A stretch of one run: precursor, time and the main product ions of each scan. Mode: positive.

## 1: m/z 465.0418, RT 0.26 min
74.0620 [9]
85.0294 [4]
102.0569 [21]
120.0666 [100]
121.0708 [5]
122.9270 [7]
145.0499 [5]
286.9908 [5]
381.0815 [27]
382.0826 [7]

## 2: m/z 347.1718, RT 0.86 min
116.0707 [5]
123.1112 [5]
129.0674 [14]
146.0625 [4]
151.1146 [7]
169.1264 [4]
183.1180 [9]
187.1089 [6]
187.1392 [5]
212.0902 [11]
217.1365 [5]
279.1338 [9]
345.1553 [37]
347.1682 [100]

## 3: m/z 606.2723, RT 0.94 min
172.0714 [79]
173.1296 [38]
269.0871 [27]
270.0731 [50]
287.0990 [99]
329.1095 [29]
339.0950 [31]
355.1613 [30]
356.1205 [100]
357.1086 [37]
374.1316 [96]
424.1830 [26]
441.2081 [33]
469.2014 [30]

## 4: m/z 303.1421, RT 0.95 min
86.0966 [8]
98.9759 [5]
110.0249 [5]
114.0953 [4]
124.9930 [4]
158.9949 [4]
159.1146 [12]
185.1676 [5]
187.1090 [10]
188.1115 [9]
266.1762 [10]
284.1900 [8]
285.1900 [7]
303.1422 [100]

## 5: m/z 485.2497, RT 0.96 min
146.0610 [14]
188.0716 [100]
189.0748 [13]
205.0982 [23]

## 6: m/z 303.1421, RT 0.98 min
70.0676 [5]
72.0826 [3]
86.0973 [7]
108.0831 [3]
158.9971 [6]
159.1152 [3]
187.1098 [10]
188.1096 [18]
210.1132 [8]
266.1819 [5]
284.1873 [10]
285.1905 [7]
303.1409 [100]

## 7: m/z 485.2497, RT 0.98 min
146.0606 [16]
159.0922 [6]
188.0715 [100]
189.0746 [15]
205.0978 [25]

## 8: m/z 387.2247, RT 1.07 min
86.0978 [7]
142.1202 [8]
143.1173 [8]
173.0923 [100]
174.0957 [8]
187.1458 [48]

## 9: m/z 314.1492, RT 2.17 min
97.1033 [33]
98.9785 [34]
115.1141 [14]
116.9844 [18]
119.0184 [20]
128.0243 [30]
158.0609 [15]
158.9975 [100]
167.0667 [25]
177.0081 [25]
201.0098 [17]
219.0203 [33]
231.0907 [14]
237.0296 [18]

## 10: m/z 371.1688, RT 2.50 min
58.9636 [7]
203.0530 [5]
325.1235 [6]
335.1466 [49]
336.1472 [6]
353.1570 [78]
354.1622 [8]
371.1681 [100]

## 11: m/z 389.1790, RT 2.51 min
225.1132 [17]
387.1670 [9]
389.1792 [100]

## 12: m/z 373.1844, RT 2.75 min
105.0329 [3]
137.0617 [19]
163.0741 [4]
175.0745 [2]
193.1185 [5]
194.1272 [3]
195.1359 [4]
201.0376 [13]
203.0547 [22]
225.1088 [3]
371.1709 [42]
373.1834 [100]

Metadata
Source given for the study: food metagenome
Instrument: maXis
Extract: ethanol
Material: food and beverage
Method: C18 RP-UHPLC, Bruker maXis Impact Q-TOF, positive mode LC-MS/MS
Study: Global Foodomics dataset 3500
